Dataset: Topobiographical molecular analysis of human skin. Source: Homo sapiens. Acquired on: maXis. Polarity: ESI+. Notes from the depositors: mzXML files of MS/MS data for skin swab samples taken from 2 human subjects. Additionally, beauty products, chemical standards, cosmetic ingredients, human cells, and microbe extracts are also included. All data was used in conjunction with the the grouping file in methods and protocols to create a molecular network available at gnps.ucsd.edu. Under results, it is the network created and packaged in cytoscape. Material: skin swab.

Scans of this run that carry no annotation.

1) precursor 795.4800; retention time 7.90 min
> 93.0685 / 61
> 95.0837 / 59
> 105.0668 / 67
> 107.0838 / 73
> 111.0409 / 56
> 113.0973 / 56
> 128.0623 / 61
> 133.0874 / 56
> 135.1135 / 56
> 177.0858 / 106
> 181.1287 / 67
> 184.0813 / 61
> 201.1107 / 73
> 202.1085 / 59
> 239.1495 / 73
> 241.1398 / 59
> 252.0445 / 56
> 254.0592 / 70
> 256.1805 / 73
> 269.2108 / 61
> 334.1982 / 64
> 337.1487 / 61
> 377.2010 / 92
> 378.1876 / 59
> 423.8025 / 61
> 473.2762 / 67
> 481.4074 / 64
> 485.3166 / 70
> 543.7941 / 59
> 550.1970 / 64
> 577.2967 / 109
> 683.3672 / 117
> 727.5612 / 73
> 757.5084 / 87
> 793.5185 / 165
> 795.4871 / 1000

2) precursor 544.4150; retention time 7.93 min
> 97.0988 / 48
> 111.0809 / 88
> 125.0586 / 50
> 125.0964 / 67
> 129.0655 / 55
> 153.0911 / 52
> 163.0274 / 52
> 163.1061 / 50
> 171.1018 / 52
> 177.0871 / 74
> 178.1655 / 64
> 201.1094 / 50
> 209.0411 / 50
> 212.1311 / 52
> 217.0091 / 48
> 227.1254 / 375
> 228.1303 / 140
> 245.0705 / 52
> 245.1355 / 221
> 246.1402 / 76
> 303.1835 / 55
> 307.1358 / 48
> 339.2881 / 240
> 340.2928 / 90
> 378.1838 / 50
> 383.3241 / 48
> 475.3154 / 52
> 505.3054 / 52
> 507.3669 / 135
> 509.3823 / 1000
> 510.3842 / 252
> 511.3913 / 93
> 524.4096 / 48
> 524.4671 / 50
> 525.4072 / 48
> 542.3625 / 50

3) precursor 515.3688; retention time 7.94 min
> 105.0308 / 271
> 106.0371 / 55
> 107.0838 / 100
> 119.0842 / 71
> 131.0517 / 55
> 141.0850 / 50
> 150.1381 / 59
> 173.1288 / 82
> 177.0899 / 1000
> 178.0908 / 89
> 187.1481 / 102
> 189.1626 / 55
> 191.1747 / 130
> 195.1209 / 50
> 201.1152 / 52
> 203.1757 / 71
> 213.1109 / 59
> 217.1390 / 87
> 227.1741 / 52
> 245.1457 / 61
> 339.2890 / 139
> 351.3016 / 52
> 377.1924 / 194
> 377.3299 / 55
> 378.1968 / 71
> 395.3255 / 102
> 412.3472 / 82
> 437.3459 / 64
> 438.3342 / 68
> 446.3311 / 57
> 455.3520 / 66
> 480.3917 / 55
> 481.3394 / 55
> 513.2659 / 112
> 513.3258 / 59
> 515.3748 / 360

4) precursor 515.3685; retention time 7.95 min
> 101.0546 / 76
> 105.0319 / 303
> 123.0788 / 64
> 123.1185 / 76
> 125.0963 / 67
> 130.0816 / 67
> 137.1339 / 82
> 169.1225 / 67
> 177.0902 / 1000
> 178.0914 / 173
> 201.1444 / 64
> 205.1614 / 67
> 213.1096 / 73
> 217.1439 / 112
> 247.1710 / 64
> 259.1554 / 70
> 262.2269 / 67
> 276.1643 / 64
> 277.2523 / 67
> 305.2606 / 91
> 317.2207 / 64
> 321.1741 / 64
> 335.1912 / 91
> 339.2859 / 88
> 377.1961 / 218
> 395.3190 / 76
> 448.4126 / 67
> 457.3357 / 67
> 479.3594 / 118
> 481.3852 / 191
> 482.3978 / 112
> 483.3606 / 67
> 497.3699 / 97
> 499.0323 / 67
> 513.2631 / 260
> 515.3622 / 151

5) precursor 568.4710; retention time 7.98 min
> 83.9567 / 39
> 105.0317 / 148
> 112.0510 / 35
> 131.0676 / 35
> 133.0842 / 205
> 155.1736 / 50
> 161.1189 / 39
> 170.9865 / 39
> 177.0891 / 199
> 221.0371 / 39
> 221.1413 / 51
> 239.0604 / 35
> 269.2781 / 50
> 278.2662 / 39
> 279.1956 / 35
> 305.1772 / 35
> 309.1894 / 66
> 313.3096 / 148
> 327.2041 / 241
> 328.2058 / 40
> 329.2013 / 40
> 355.3375 / 45
> 357.3361 / 103
> 358.3467 / 85
> 377.1970 / 140
> 402.3596 / 39
> 465.4453 / 42
> 500.2522 / 72
> 509.9728 / 37
> 531.4077 / 37
> 550.5079 / 50
> 551.4523 / 1000
> 552.4543 / 254
> 553.4579 / 59
> 565.3986 / 45
> 568.4777 / 684

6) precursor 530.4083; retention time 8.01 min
> 97.0635 / 54
> 111.1143 / 54
> 121.0994 / 54
> 127.0743 / 70
> 147.1180 / 51
> 159.1088 / 56
> 177.0950 / 54
> 183.1019 / 56
> 186.0502 / 59
> 199.0676 / 62
> 199.1349 / 54
> 215.1561 / 67
> 227.1276 / 46
> 234.0455 / 59
> 245.1388 / 54
> 247.1352 / 56
> 259.1228 / 54
> 259.1532 / 88
> 273.1625 / 54
> 299.0675 / 54
> 313.2716 / 78
> 313.3058 / 56
> 323.3226 / 51
> 327.2994 / 43
> 328.1920 / 67
> 351.1971 / 70
> 354.2253 / 51
> 442.7845 / 67
> 493.3604 / 51
> 494.3985 / 48
> 497.3844 / 134
> 498.3920 / 80
> 502.0613 / 59
> 510.4320 / 105
> 527.4041 / 43
> 530.4092 / 1000

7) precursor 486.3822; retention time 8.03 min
> 105.0322 / 31
> 109.0617 / 26
> 109.1012 / 44
> 145.0370 / 34
> 151.0725 / 68
> 167.0269 / 32
> 173.1277 / 31
> 181.0832 / 31
> 189.0862 / 36
> 211.1331 / 31
> 215.1298 / 63
> 225.0693 / 37
> 249.1490 / 37
> 273.1855 / 34
> 313.2763 / 57
> 314.2811 / 31
> 343.3095 / 31
> 429.3870 / 32
> 447.0578 / 39
> 447.2344 / 36
> 451.3299 / 32
> 453.3611 / 66
> 454.3512 / 36
> 455.3733 / 34
> 466.3985 / 26
> 467.3301 / 31
> 467.4075 / 49
> 469.3868 / 31
> 483.3828 / 31
> 484.3519 / 55
> 484.3957 / 60
> 484.7502 / 34
> 486.3817 / 1000

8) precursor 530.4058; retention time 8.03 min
> 97.1007 / 230
> 105.0689 / 218
> 108.0777 / 264
> 110.1002 / 276
> 119.0450 / 276
> 119.0884 / 276
> 127.0742 / 264
> 130.9977 / 218
> 141.1053 / 218
> 157.1213 / 242
> 165.1385 / 230
> 173.0936 / 264
> 199.1264 / 230
> 203.1416 / 264
> 212.1339 / 230
> 227.1261 / 667
> 228.1310 / 218
> 241.1398 / 253
> 253.1409 / 230
> 255.2044 / 310
> 312.0893 / 264
> 327.2867 / 1000
> 358.6959 / 287
> 377.0980 / 230
> 414.2183 / 287
> 437.3044 / 242
> 451.3897 / 230
> 485.3588 / 230
> 495.3658 / 253
> 495.4056 / 425
> 497.3822 / 379
> 498.3799 / 322
> 512.9718 / 242
> 527.2040 / 242
> 528.3620 / 242
> 530.4084 / 563

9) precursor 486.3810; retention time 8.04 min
> 94.9073 / 144
> 105.0290 / 127
> 114.0996 / 127
> 119.0841 / 111
> 141.1109 / 127
> 177.0871 / 105
> 187.0605 / 144
> 209.1072 / 111
> 211.1014 / 144
> 215.1271 / 122
> 231.1566 / 99
> 239.2371 / 111
> 267.1174 / 111
> 299.2429 / 116
> 313.2781 / 215
> 314.2827 / 193
> 327.3066 / 149
> 328.3181 / 166
> 384.2394 / 116
> 401.2637 / 105
> 405.3653 / 88
> 427.3544 / 116
> 453.3585 / 265
> 465.3639 / 105
> 467.3905 / 188
> 469.4096 / 88
> 483.3069 / 105
> 483.3796 / 144
> 484.3302 / 149
> 484.3629 / 144
> 486.3785 / 1000

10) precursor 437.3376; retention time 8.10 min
> 89.0542 / 49
> 95.0797 / 108
> 105.0723 / 49
> 109.1011 / 49
> 119.0893 / 56
> 123.0809 / 61
> 132.0892 / 63
> 133.1002 / 101
> 155.0794 / 59
> 161.0964 / 49
> 163.1136 / 56
> 167.1039 / 52
> 169.0959 / 52
> 173.0961 / 54
> 187.1537 / 49
> 189.1709 / 63
> 191.0789 / 54
> 193.0987 / 56
> 194.9625 / 52
> 195.1235 / 56
> 199.1467 / 70
> 211.1157 / 70
> 213.1294 / 84
> 225.1259 / 52
> 226.1700 / 61
> 226.2519 / 54
> 231.1376 / 61
> 237.1704 / 56
> 266.1724 / 70
> 298.2633 / 52
> 391.3608 / 87
> 419.3739 / 180
> 420.3792 / 82
> 421.3421 / 68
> 422.3627 / 80
> 437.3392 / 1000

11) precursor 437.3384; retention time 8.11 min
> 105.0685 / 27
> 107.0843 / 37
> 109.0658 / 21
> 109.1005 / 79
> 133.1017 / 29
> 135.0787 / 22
> 135.1133 / 24
> 145.0980 / 23
> 157.0987 / 38
> 158.1046 / 29
> 171.1190 / 21
> 173.1241 / 25
> 177.1213 / 65
> 185.1265 / 23
> 186.0962 / 25
> 191.1778 / 26
> 195.1067 / 22
> 197.1114 / 21
> 199.1466 / 27
> 201.1486 / 23
> 205.1526 / 22
> 213.1281 / 71
> 223.1346 / 24
> 224.1532 / 22
> 231.1376 / 23
> 235.1447 / 22
> 239.1485 / 61
> 255.1629 / 30
> 389.2647 / 24
> 391.3307 / 23
> 417.7215 / 22
> 419.3810 / 29
> 422.3626 / 22
> 431.2426 / 23
> 435.3122 / 35
> 437.3386 / 1000

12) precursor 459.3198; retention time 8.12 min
> 95.0816 / 68
> 105.0333 / 92
> 105.0677 / 150
> 109.0616 / 58
> 116.0617 / 123
> 129.0514 / 89
> 141.0612 / 82
> 145.0872 / 75
> 149.0246 / 55
> 159.1187 / 78
> 170.0725 / 65
> 177.0907 / 55
> 189.1572 / 85
> 203.1414 / 72
> 233.1854 / 85
> 249.1869 / 72
> 415.3113 / 65
> 416.3538 / 48
> 421.3050 / 65
> 423.3560 / 89
> 429.2748 / 85
> 430.2977 / 68
> 438.3399 / 78
> 443.2947 / 72
> 456.1972 / 55
> 456.3261 / 68
> 457.3196 / 119
> 459.3228 / 1000

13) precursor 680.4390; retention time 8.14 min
> 93.0646 / 73
> 107.0858 / 73
> 111.0452 / 70
> 111.0787 / 76
> 116.9587 / 73
> 150.1380 / 73
> 160.1261 / 83
> 215.1502 / 73
> 227.1231 / 76
> 229.0808 / 76
> 229.1952 / 83
> 242.2091 / 96
> 245.0735 / 89
> 245.1575 / 73
> 275.2147 / 76
> 281.1323 / 86
> 307.2471 / 96
> 337.1013 / 586
> 337.2288 / 76
> 338.1010 / 149
> 345.2397 / 152
> 365.1349 / 1000
> 365.2737 / 79
> 366.1357 / 331
> 367.1376 / 106
> 383.1993 / 93
> 386.2918 / 76
> 477.3697 / 86
> 615.4626 / 79
> 647.4470 / 113
> 661.4702 / 73
> 665.4478 / 119
> 677.4114 / 89
> 677.4799 / 142
> 678.4694 / 89
> 680.4453 / 762

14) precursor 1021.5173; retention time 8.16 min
> 105.0343 / 53
> 173.1564 / 55
> 177.0863 / 53
> 227.1261 / 73
> 292.2033 / 57
> 296.2650 / 57
> 309.2739 / 57
> 317.2136 / 57
> 347.0995 / 64
> 385.2728 / 62
> 402.3556 / 60
> 477.2458 / 117
> 505.1845 / 80
> 517.3355 / 55
> 545.2298 / 135
> 589.3995 / 67
> 618.2974 / 55
> 623.3012 / 55
> 641.3029 / 67
> 645.3500 / 76
> 799.3851 / 220
> 800.3832 / 108
> 801.3926 / 60
> 817.3959 / 140
> 818.3958 / 64
> 881.3590 / 112
> 882.3795 / 69
> 1017.5016 / 275
> 1017.6644 / 55
> 1017.7361 / 85
> 1018.4998 / 243
> 1018.6219 / 64
> 1019.3685 / 55
> 1019.5233 / 213
> 1019.7108 / 80
> 1021.5205 / 1000

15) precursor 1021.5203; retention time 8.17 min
> 105.0322 / 76
> 145.0945 / 73
> 177.0929 / 201
> 183.0997 / 107
> 184.1038 / 101
> 201.1080 / 79
> 202.1029 / 70
> 204.1118 / 70
> 239.1411 / 73
> 342.1243 / 82
> 423.1952 / 137
> 441.2029 / 146
> 477.2423 / 70
> 545.2225 / 94
> 559.2200 / 76
> 577.2430 / 79
> 599.2841 / 76
> 677.3480 / 98
> 745.3335 / 85
> 765.5347 / 70
> 778.3870 / 101
> 779.4209 / 85
> 799.3897 / 360
> 800.3884 / 174
> 801.3971 / 104
> 817.3981 / 168
> 818.4000 / 91
> 881.3569 / 107
> 1016.5560 / 85
> 1017.4951 / 287
> 1018.5047 / 430
> 1018.5844 / 113
> 1018.7324 / 88
> 1019.5167 / 137
> 1019.7554 / 85
> 1021.5280 / 1000

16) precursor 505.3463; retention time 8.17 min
> 110.1002 / 59
> 113.1078 / 71
> 113.9722 / 59
> 141.1156 / 68
> 185.0184 / 62
> 185.1131 / 75
> 199.1279 / 53
> 207.1023 / 106
> 207.1395 / 62
> 213.1427 / 62
> 221.1552 / 59
> 230.1352 / 71
> 235.1326 / 87
> 247.0851 / 59
> 250.1667 / 75
> 253.1250 / 84
> 274.1656 / 62
> 309.2701 / 75
> 310.2904 / 56
> 337.0923 / 127
> 355.1575 / 84
> 359.2194 / 65
> 463.3429 / 47
> 464.2834 / 59
> 467.3558 / 43
> 468.3709 / 87
> 471.3832 / 59
> 473.3666 / 65
> 503.3684 / 127
> 505.3477 / 1000

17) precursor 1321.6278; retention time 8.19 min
> 105.0309 / 32
> 111.0410 / 17
> 177.0902 / 118
> 178.0913 / 31
> 183.0988 / 31
> 195.1014 / 15
> 201.1089 / 25
> 202.1162 / 16
> 205.1072 / 15
> 247.1257 / 15
> 274.1886 / 12
> 377.1916 / 79
> 378.1977 / 28
> 379.1990 / 13
> 383.2057 / 25
> 384.2178 / 14
> 401.2183 / 17
> 528.2772 / 12
> 577.3091 / 17
> 599.2812 / 30
> 745.3362 / 31
> 746.3589 / 24
> 800.3897 / 25
> 945.4312 / 16
> 945.4619 / 26
> 946.4540 / 18
> 999.4988 / 34
> 1000.5076 / 25
> 1199.5815 / 20
> 1199.6199 / 18
> 1201.6136 / 16
> 1316.6860 / 25
> 1317.6729 / 81
> 1318.6920 / 33
> 1319.7018 / 34
> 1321.6337 / 1000

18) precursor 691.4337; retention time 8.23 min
> 96.0905 / 54
> 97.1005 / 60
> 125.0926 / 58
> 145.0969 / 54
> 164.1437 / 47
> 171.1165 / 47
> 191.0625 / 47
> 209.0751 / 136
> 211.1100 / 49
> 215.1066 / 60
> 227.1260 / 128
> 269.1769 / 51
> 291.0931 / 60
> 310.2971 / 56
> 311.1487 / 49
> 312.0823 / 51
> 313.2753 / 58
> 395.2092 / 49
> 397.2210 / 94
> 398.2208 / 76
> 398.2664 / 49
> 407.2879 / 94
> 415.2264 / 92
> 416.2297 / 49
> 483.3643 / 154
> 484.3723 / 92
> 485.3752 / 49
> 607.4985 / 69
> 617.4474 / 49
> 652.4450 / 65
> 654.4504 / 112
> 670.4666 / 72
> 688.4639 / 49
> 689.4352 / 103
> 689.4690 / 96
> 691.4379 / 1000

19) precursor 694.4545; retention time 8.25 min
> 95.0836 / 68
> 102.0643 / 43
> 102.8512 / 45
> 105.0306 / 68
> 125.0909 / 93
> 131.0858 / 41
> 145.0993 / 41
> 151.1100 / 39
> 151.1483 / 39
> 161.1315 / 39
> 175.0767 / 46
> 177.0882 / 66
> 201.1572 / 43
> 211.0914 / 64
> 214.1599 / 48
> 216.1107 / 39
> 223.1317 / 43
> 227.1267 / 48
> 235.1600 / 48
> 291.1982 / 39
> 298.1707 / 39
> 313.2705 / 66
> 343.2210 / 43
> 352.2149 / 45
> 366.1368 / 39
> 377.2027 / 89
> 401.2266 / 41
> 425.2401 / 48
> 429.2675 / 43
> 451.3516 / 43
> 485.3706 / 73
> 505.2380 / 41
> 691.4339 / 130
> 691.5067 / 57
> 692.4489 / 53
> 694.4551 / 1000

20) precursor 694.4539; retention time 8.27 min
> 101.0964 / 59
> 112.0846 / 57
> 137.1291 / 57
> 143.1064 / 62
> 171.0997 / 57
> 200.1348 / 59
> 211.0983 / 64
> 214.1132 / 57
> 217.1963 / 67
> 227.1255 / 101
> 228.1339 / 81
> 241.1360 / 54
> 245.0827 / 54
> 250.1163 / 59
> 281.1922 / 54
> 297.2584 / 57
> 299.2550 / 54
> 337.1020 / 57
> 377.1948 / 64
> 379.2397 / 59
> 381.2386 / 57
> 415.2418 / 64
> 416.2405 / 74
> 419.3200 / 59
> 425.2399 / 57
> 485.3749 / 94
> 505.3556 / 94
> 555.3898 / 72
> 658.0402 / 59
> 675.4379 / 69
> 677.4858 / 74
> 678.4847 / 64
> 681.9537 / 59
> 691.4905 / 91
> 692.4154 / 79
> 694.4570 / 1000

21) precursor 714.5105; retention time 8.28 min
> 105.0315 / 183
> 111.0413 / 68
> 125.0978 / 135
> 151.0724 / 66
> 153.1296 / 76
> 177.0896 / 1000
> 178.0917 / 93
> 213.1078 / 64
> 215.0656 / 66
> 227.1262 / 161
> 228.1368 / 142
> 245.1345 / 95
> 373.2046 / 66
> 377.1933 / 565
> 378.1981 / 198
> 397.2209 / 154
> 415.2296 / 122
> 416.2328 / 103
> 441.1959 / 76
> 455.3686 / 68
> 491.3627 / 88
> 505.2381 / 78
> 506.2482 / 66
> 509.3784 / 220
> 510.3840 / 264
> 539.3878 / 73
> 577.2917 / 169
> 578.2998 / 98
> 661.4562 / 83
> 662.4460 / 66
> 679.4708 / 323
> 680.4740 / 122
> 681.4928 / 95
> 699.3397 / 88
> 706.9917 / 66
> 711.5297 / 81

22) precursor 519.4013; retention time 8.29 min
> 105.0317 / 164
> 106.0349 / 135
> 111.0472 / 135
> 111.0849 / 181
> 123.0412 / 135
> 123.1161 / 129
> 151.1091 / 158
> 171.0098 / 135
> 173.1501 / 386
> 177.0878 / 1000
> 178.0935 / 415
> 179.1060 / 129
> 195.0985 / 152
> 198.9132 / 123
> 212.1772 / 123
> 231.1950 / 135
> 233.1824 / 123
> 249.1990 / 135
> 264.2621 / 129
> 269.7131 / 135
> 272.1840 / 140
> 298.2461 / 146
> 311.2151 / 129
> 314.2811 / 123
> 377.1904 / 532
> 450.3256 / 146
> 469.6623 / 129
> 498.4856 / 158
> 499.2220 / 187
> 500.2330 / 216
> 502.2302 / 129
> 510.8930 / 263
> 516.2593 / 135
> 517.2721 / 193
> 517.3734 / 175
> 519.4084 / 351

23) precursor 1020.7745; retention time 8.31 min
> 105.0321 / 88
> 111.0409 / 77
> 111.0808 / 73
> 115.1111 / 103
> 123.0787 / 84
> 165.0848 / 139
> 173.1513 / 84
> 183.1302 / 77
> 197.1338 / 88
> 231.1916 / 73
> 252.2527 / 81
> 254.1604 / 77
> 255.1579 / 84
> 259.2379 / 73
> 309.2779 / 84
> 317.2594 / 84
> 319.2030 / 77
> 327.2489 / 84
> 345.1242 / 73
> 402.2477 / 73
> 411.3744 / 88
> 437.2460 / 81
> 442.2239 / 135
> 482.3629 / 81
> 491.2722 / 77
> 551.3865 / 99
> 695.3615 / 99
> 799.3793 / 150
> 901.0272 / 81
> 1003.7598 / 84
> 1005.7598 / 77
> 1017.5101 / 494
> 1017.6732 / 154
> 1018.5051 / 450
> 1018.7524 / 103
> 1020.7699 / 1000

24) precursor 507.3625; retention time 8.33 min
> 127.0428 / 78
> 146.0708 / 72
> 171.1034 / 69
> 186.1261 / 78
> 189.1463 / 63
> 191.1009 / 60
> 201.1123 / 54
> 207.1021 / 57
> 211.7922 / 72
> 230.1412 / 66
> 231.1418 / 66
> 263.2321 / 69
> 267.2625 / 117
> 271.1354 / 66
> 273.1689 / 111
> 279.1789 / 72
> 314.2792 / 54
> 356.2261 / 66
> 401.2173 / 87
> 402.2267 / 45
> 473.2724 / 54
> 474.2667 / 57
> 481.2806 / 57
> 505.3527 / 78
> 507.3666 / 1000

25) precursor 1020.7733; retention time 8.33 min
> 113.9722 / 60
> 115.1131 / 82
> 117.0663 / 63
> 161.0961 / 66
> 163.0755 / 76
> 173.1529 / 72
> 177.0876 / 97
> 207.0622 / 72
> 209.0783 / 66
> 209.1387 / 66
> 231.1899 / 72
> 245.1575 / 66
> 289.1660 / 72
> 305.0763 / 72
> 367.2599 / 72
> 377.1905 / 79
> 397.3462 / 66
> 412.7224 / 79
> 419.1817 / 76
> 421.3786 / 69
> 508.3530 / 63
> 509.0929 / 79
> 525.2928 / 82
> 568.2691 / 72
> 609.4697 / 63
> 641.3579 / 63
> 675.4587 / 82
> 687.4893 / 63
> 699.4893 / 72
> 799.3851 / 69
> 1003.7690 / 79
> 1017.4987 / 425
> 1017.6663 / 79
> 1018.5092 / 292
> 1018.6917 / 66
> 1020.7770 / 1000

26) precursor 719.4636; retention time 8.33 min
> 100.0457 / 92
> 105.0306 / 289
> 109.0243 / 92
> 111.0433 / 100
> 123.0406 / 129
> 123.1184 / 100
> 159.1138 / 100
> 177.0900 / 1000
> 178.0931 / 197
> 215.1268 / 108
> 271.2107 / 88
> 283.2611 / 125
> 343.2062 / 108
> 377.1942 / 594
> 378.1943 / 193
> 381.1820 / 88
> 403.1733 / 104
> 406.2345 / 88
> 407.3734 / 100
> 411.3707 / 125
> 421.2520 / 88
> 427.3582 / 88
> 448.3070 / 153
> 491.4132 / 88
> 496.3839 / 96
> 505.2381 / 193
> 529.3699 / 96
> 539.3890 / 96
> 577.2937 / 173
> 682.4680 / 88
> 699.3489 / 141
> 716.3477 / 237
> 716.4843 / 104
> 717.3732 / 169
> 717.5712 / 112
> 719.4685 / 165

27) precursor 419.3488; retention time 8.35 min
> 97.0988 / 63
> 111.0473 / 98
> 134.9586 / 63
> 142.0785 / 133
> 145.1089 / 82
> 147.1180 / 66
> 150.0235 / 73
> 151.0749 / 66
> 157.1037 / 70
> 162.1071 / 73
> 172.9209 / 111
> 175.1098 / 82
> 177.0898 / 70
> 177.1266 / 158
> 213.1776 / 70
> 219.2112 / 79
> 239.1802 / 82
> 243.2189 / 70
> 271.1944 / 73
> 289.2569 / 66
> 293.2816 / 79
> 304.1221 / 70
> 325.3025 / 73
> 343.1621 / 66
> 355.3297 / 130
> 365.3179 / 301
> 366.3253 / 114
> 377.8202 / 76
> 383.3312 / 282
> 384.3289 / 184
> 397.7506 / 70
> 401.2148 / 639
> 401.3484 / 142
> 402.2198 / 212
> 417.1868 / 1000
> 417.2930 / 66

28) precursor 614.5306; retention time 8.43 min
> 101.0565 / 130
> 108.0798 / 141
> 109.1005 / 234
> 111.0425 / 212
> 123.1184 / 234
> 177.0909 / 310
> 217.1426 / 190
> 285.2019 / 168
> 310.3006 / 141
> 312.2603 / 152
> 313.2712 / 413
> 318.3157 / 141
> 331.2686 / 141
> 340.2813 / 277
> 341.2942 / 223
> 358.2949 / 326
> 359.2390 / 728
> 360.2321 / 190
> 377.1913 / 402
> 378.1914 / 207
> 401.2163 / 239
> 455.3703 / 745
> 456.3789 / 168
> 473.2682 / 212
> 474.2625 / 141
> 560.5034 / 179
> 578.5151 / 408
> 579.5226 / 435
> 595.3114 / 190
> 596.5231 / 1000
> 597.4711 / 332
> 597.5286 / 690
> 598.5204 / 239
> 601.3038 / 136
> 611.4151 / 201
> 612.4698 / 342

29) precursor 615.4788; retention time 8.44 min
> 97.0981 / 381
> 101.0585 / 333
> 107.0837 / 619
> 111.0410 / 333
> 123.0699 / 349
> 151.0798 / 365
> 171.1087 / 349
> 177.0914 / 730
> 235.1373 / 365
> 262.1881 / 381
> 262.2621 / 349
> 274.1805 / 603
> 280.2738 / 556
> 340.2857 / 571
> 347.1401 / 365
> 359.2415 / 793
> 361.1890 / 397
> 377.1999 / 651
> 378.1913 / 444
> 396.2057 / 365
> 401.2173 / 1000
> 407.3671 / 349
> 408.3557 / 810
> 412.3953 / 349
> 455.3695 / 587
> 456.3719 / 492
> 473.2714 / 508
> 506.1321 / 365
> 560.4995 / 365
> 577.3007 / 571
> 578.2923 / 381
> 579.5262 / 365
> 596.5220 / 651
> 597.4678 / 587
> 597.4872 / 730
> 598.4735 / 428

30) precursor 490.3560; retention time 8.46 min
> 125.0896 / 190
> 135.1157 / 181
> 159.1213 / 238
> 199.1207 / 181
> 209.1185 / 181
> 217.1993 / 200
> 233.1138 / 543
> 234.1143 / 305
> 267.2732 / 248
> 276.1971 / 210
> 293.2883 / 181
> 315.2300 / 190
> 323.2438 / 190
> 383.3433 / 210
> 387.8250 / 257
> 396.3600 / 200
> 440.3654 / 181
> 457.3650 / 229
> 487.3692 / 171
> 488.3392 / 171
> 488.4866 / 181
> 490.3526 / 1000
